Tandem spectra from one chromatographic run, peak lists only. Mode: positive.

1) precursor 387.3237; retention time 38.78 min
173.0602 9
177.1448 2
187.2021 2
201.0948 100
203.2317 1
219.1395 5
255.1912 1
275.2946 1
313.3145 1
368.8540 2

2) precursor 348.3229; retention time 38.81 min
137.0915 26
230.2313 20
246.1757 16
263.1357 15
303.2578 11
306.3605 22
320.3619 21
330.3752 100
332.8247 12
339.1291 13

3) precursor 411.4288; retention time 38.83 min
100.0602 26
217.0775 92
239.2753 11
327.2007 10
351.2910 50
353.2981 14
365.4287 12
369.3194 12
383.4735 13
393.3719 100

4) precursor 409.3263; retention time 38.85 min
123.0725 7
139.0420 8
151.0576 15
165.1028 7
349.3939 12
351.3757 6
363.4459 8
373.3542 20
391.3971 100
392.3661 13

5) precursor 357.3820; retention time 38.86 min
100.1115 8
128.9540 16
133.0328 6
244.0561 6
267.9653 6
280.8863 6
336.8029 6
339.3441 55
340.3314 11
357.3854 100

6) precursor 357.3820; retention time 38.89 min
135.1209 5
209.2113 4
248.2145 5
264.0333 5
273.2767 5
283.2723 11
297.3138 9
298.3208 5
321.2606 8
339.3764 100

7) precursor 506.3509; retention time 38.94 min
95.0857 24
111.1159 37
128.9533 100
172.9213 25
194.1902 24
304.0752 28
314.3413 46
469.7719 27
488.4499 57
506.3470 60

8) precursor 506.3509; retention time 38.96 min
195.0541 15
314.3018 11
446.5132 20
447.4028 15
448.4731 9
470.5172 9
487.5112 42
488.4681 100
489.4758 57
498.0776 9

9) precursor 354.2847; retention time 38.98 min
102.9596 100
163.0515 4
175.0237 42
294.1941 3
296.3074 8
318.2843 3
322.3376 4
326.3758 6
336.3269 27
337.2321 30

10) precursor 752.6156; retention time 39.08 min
128.9532 3
171.1378 94
184.0730 13
185.0761 3
191.9610 2
227.2010 10
274.0978 2
283.2628 100
433.7607 2
696.8716 2

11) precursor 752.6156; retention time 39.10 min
171.0090 20
227.1995 5
283.1975 100
392.4031 12
441.3262 65
611.6462 6
635.5317 3
694.4966 5
734.6185 17
735.6403 20

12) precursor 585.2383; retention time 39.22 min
211.1294 42
340.0015 33
472.4834 5
473.5088 2
475.2501 1
526.4836 2
527.7184 1
566.1778 2
567.3076 24
568.2287 100

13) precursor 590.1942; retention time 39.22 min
104.1069 63
133.0856 17
165.0905 14
181.0272 14
184.0738 23
240.1013 26
247.2083 14
287.8068 12
501.7373 10
590.1984 100

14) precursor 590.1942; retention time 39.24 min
335.2099 5
394.2670 5
472.0575 5
505.4497 12
530.5447 8
532.5668 6
546.6036 8
571.5580 37
572.5080 42
573.4546 100

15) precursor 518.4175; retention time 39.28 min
291.2858 13
419.4402 24
433.3129 14
458.4296 10
459.2636 16
476.4461 9
483.5459 18
500.5093 100
501.4237 37
509.8899 14

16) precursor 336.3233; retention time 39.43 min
83.0011 12
84.0637 54
124.9964 13
137.1294 13
276.0943 14
294.2085 12
308.3242 14
318.3006 100
319.3141 40
321.3407 22

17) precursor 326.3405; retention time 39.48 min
85.0782 11
183.1198 8
250.9323 16
266.2631 27
268.2434 14
284.3331 18
291.2976 9
298.2086 14
308.2566 100
309.1514 28

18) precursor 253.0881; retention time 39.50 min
59.0213 30
96.8792 11
169.0037 21
193.1062 30
194.9738 67
196.1339 27
211.0114 58
217.2220 30
235.2168 100
236.2445 18

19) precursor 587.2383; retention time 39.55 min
211.0972 44
341.9372 19
447.4792 26
474.5101 57
475.3409 17
502.2976 15
527.3525 39
568.6798 38
569.6340 100
570.3115 93

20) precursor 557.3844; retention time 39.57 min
372.4285 12
439.4649 11
472.4066 30
473.3947 18
481.2874 15
497.4906 15
499.4483 21
538.6697 46
539.5460 100
540.5420 37

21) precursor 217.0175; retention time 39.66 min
111.0345 11
129.0904 8
155.0714 29
157.0247 100
157.9829 10
173.0887 52
175.0697 8
189.0893 5
198.1699 8
199.1433 56

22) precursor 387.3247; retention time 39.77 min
173.0008 12
201.0460 100
217.1269 4
219.0538 8
243.2521 5
331.2405 7
351.1764 3
352.3409 16
369.3426 11
370.3527 20

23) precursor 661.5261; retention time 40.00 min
183.9803 100
265.2527 3
336.3479 3
573.4882 2
601.6480 3
603.4214 2
605.5233 3
617.4646 2
643.6201 17
644.6400 3

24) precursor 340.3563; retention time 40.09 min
88.1130 10
280.3058 22
282.2425 9
294.3105 9
296.3508 100
297.0015 16
298.3642 8
322.3555 66
323.3105 23
325.1075 9

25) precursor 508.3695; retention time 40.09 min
109.1010 1
123.1163 1
296.3315 1
314.3416 100
490.4712 2

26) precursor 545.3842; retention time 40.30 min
432.5158 13
460.0760 14
484.8295 18
485.4384 35
501.5342 39
502.5249 29
510.3282 19
526.6617 43
527.5699 100
528.5242 55

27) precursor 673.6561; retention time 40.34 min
104.1070 5
128.9532 4
184.0731 55
283.1441 3
348.3236 100
376.2128 3
529.3654 12
556.3831 5
617.3444 5
620.2744 3

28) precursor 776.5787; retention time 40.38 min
183.9932 100
512.4238 2
577.6326 10
591.7508 18
614.6654 3
716.6634 2
733.6308 2
742.7593 2
758.6604 52
759.7012 2

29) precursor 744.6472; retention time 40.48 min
120.9660 27
184.0731 100
285.2422 12
286.2454 12
311.2581 12
312.2611 12
313.2731 12
314.2768 12
340.2924 14
405.2008 10

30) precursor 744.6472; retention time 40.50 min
184.0477 40
405.2258 61
406.2006 47
431.1898 58
432.2410 86
433.2321 55
434.2403 59
459.3454 65
460.3253 100
685.5506 35

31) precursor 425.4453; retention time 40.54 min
100.0060 37
271.2386 7
311.1376 8
326.3343 100
341.0890 7
365.3149 15
367.3637 7
389.3478 10
407.2751 54
408.4002 18

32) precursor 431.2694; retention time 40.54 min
98.9839 16
125.1325 2
149.0232 6
208.9532 6
210.9502 2
311.2570 2
311.2940 8
319.1453 15
375.2080 100
431.2694 12

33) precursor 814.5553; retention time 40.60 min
184.0982 7
432.4311 7
463.3452 6
487.5453 9
488.4373 22
489.4731 12
629.6545 30
778.6787 7
780.6642 55
796.6678 100

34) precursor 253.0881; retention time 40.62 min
59.0902 25
138.0609 8
168.9744 14
193.0180 57
195.0520 56
196.1444 36
207.0823 18
211.0943 42
235.2106 100
236.2696 20

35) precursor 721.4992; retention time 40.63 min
129.0547 4
131.0856 6
184.0732 100
185.0765 6
201.1637 6
243.2103 6
266.2838 7
267.2107 5
359.2574 23
364.2608 15

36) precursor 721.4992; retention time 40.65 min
183.9789 18
267.2430 10
359.1995 49
364.3508 100
468.3813 6
581.5331 23
663.5603 5
679.4506 7
704.7043 31
705.5197 19

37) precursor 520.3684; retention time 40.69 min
194.9991 16
264.2616 31
348.3953 7
421.2841 8
446.5132 5
460.3794 8
462.4191 5
490.7142 6
502.4789 83
503.3365 100

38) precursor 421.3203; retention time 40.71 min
127.1467 29
127.9935 15
148.9945 33
149.9365 25
150.9859 14
275.1941 22
276.2126 47
277.2061 54
295.2822 15
403.4443 100

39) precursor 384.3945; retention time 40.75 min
103.0752 22
128.9536 4
198.1861 3
226.2159 3
254.2487 3
301.3246 3
310.3103 43
323.3305 25
356.3910 3
366.3726 100

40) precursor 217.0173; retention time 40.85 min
114.0100 8
154.9672 43
157.0223 100
157.8722 9
173.0446 44
173.8728 11
174.9318 28
175.9330 14
185.0674 8
199.0636 42

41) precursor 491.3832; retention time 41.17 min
389.4385 6
403.3730 5
417.4909 6
431.4515 25
432.9166 9
446.6825 6
455.3446 9
473.4555 100
474.4386 16
482.6537 6

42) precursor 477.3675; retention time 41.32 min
179.1447 5
319.3970 6
415.4633 6
417.4839 14
419.4344 12
435.4457 5
458.6950 18
459.4690 100
460.4124 44
461.2973 5

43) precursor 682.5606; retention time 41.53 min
256.2972 2
264.2487 97
265.1609 2
282.3372 2
502.5493 100
504.5765 13
520.5843 43
558.6219 5
624.6115 3
664.6651 5

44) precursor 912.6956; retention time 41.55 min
227.1491 80
255.1877 100
387.3596 5
792.6633 19
825.7099 18
826.6740 8
827.5394 22
828.6484 9
894.7071 5
895.7421 8

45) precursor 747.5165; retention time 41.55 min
184.0732 100
185.0768 12
234.9986 1
373.7803 2
463.2191 7
465.2287 2
494.8716 1
496.5002 1
607.7667 1
618.4284 1

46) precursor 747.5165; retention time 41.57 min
183.9706 100
339.4050 30
364.3280 16
391.4539 18
463.2479 36
606.6239 31
649.6601 42
687.5814 21
729.5961 42
730.6991 33

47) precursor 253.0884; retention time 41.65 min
123.1453 7
168.9183 10
193.0716 36
195.0071 74
196.1965 20
207.2216 11
211.0121 82
217.1933 20
235.1736 100
236.1843 15

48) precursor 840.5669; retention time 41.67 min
437.2340 16
485.2300 15
509.2628 36
510.3336 36
641.5759 15
655.5460 67
804.6357 19
806.5862 51
822.6179 100
840.5620 26

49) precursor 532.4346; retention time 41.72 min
309.9083 10
433.3625 45
446.9501 14
472.5490 13
474.3462 21
476.5722 11
487.5135 11
496.7440 13
514.5280 100
515.4555 80

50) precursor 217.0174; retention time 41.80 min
114.0456 10
143.0318 12
155.0980 43
157.0885 100
158.0529 12
173.0713 63
175.1579 23
175.9944 17
189.0835 7
199.0856 68

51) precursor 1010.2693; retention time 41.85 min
95.0848 5
120.8777 5
121.0996 4
233.2263 6
251.2363 12
340.0043 100
386.7435 4
775.0569 5
865.4921 12
943.5577 4

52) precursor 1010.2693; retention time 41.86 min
340.0444 12
618.3394 3
636.2427 100
654.2410 43
865.5828 6
867.5031 3
925.5182 6
950.5350 3
952.6406 3
974.6779 3

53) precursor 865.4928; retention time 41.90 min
463.3126 54
464.3294 6
481.3240 4
509.3056 100
510.2724 14
527.3157 6
780.7040 2
791.7115 1
847.6392 6
848.5837 2

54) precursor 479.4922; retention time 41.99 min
140.0391 100
141.0095 5
405.4690 19
419.3572 7
421.4248 6
433.4390 5
434.3601 27
443.4781 3
461.4305 35
462.4967 14

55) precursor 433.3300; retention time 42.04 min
85.0070 54
99.0488 23
127.0264 78
141.0285 89
148.9575 18
166.9927 3
275.0916 85
289.0991 100
293.1534 37
307.1701 41

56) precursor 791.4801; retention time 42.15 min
435.2391 62
436.2838 11
437.3271 4
453.2184 8
463.2397 65
464.3015 10
481.2557 10
605.6549 9
606.6088 100
773.5704 11

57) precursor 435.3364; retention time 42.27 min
85.0192 45
127.0194 43
128.0288 43
141.1369 42
142.1460 50
276.1443 41
277.1649 50
290.1476 46
291.1749 72
417.4604 100

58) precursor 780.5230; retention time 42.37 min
184.0129 28
304.2391 13
364.3088 12
597.5691 14
639.6010 100
721.5581 70
737.6667 19
745.5499 12
746.6309 17
762.6332 89

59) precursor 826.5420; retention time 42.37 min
120.9660 6
124.0369 5
167.9801 6
184.0732 100
207.9991 4
222.0136 30
605.5450 7
627.5320 12
738.4147 6
808.4828 4

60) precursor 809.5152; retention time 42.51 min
146.9816 3
184.0733 100
185.0767 12
186.7862 2
311.1760 3
353.3538 2
587.4305 2
624.5059 4
625.5304 4
626.5116 3

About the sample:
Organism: Homo sapiens
MS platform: LTQ Orbitrap Velos
Preparation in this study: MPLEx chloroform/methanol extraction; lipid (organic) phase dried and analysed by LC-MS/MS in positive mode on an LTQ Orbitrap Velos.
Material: Calu-3 2B4 cells
Method: lipidomics, positive mode
Time: 0 hours
Treatment: MERS-CoV delta4b mutant infection
Data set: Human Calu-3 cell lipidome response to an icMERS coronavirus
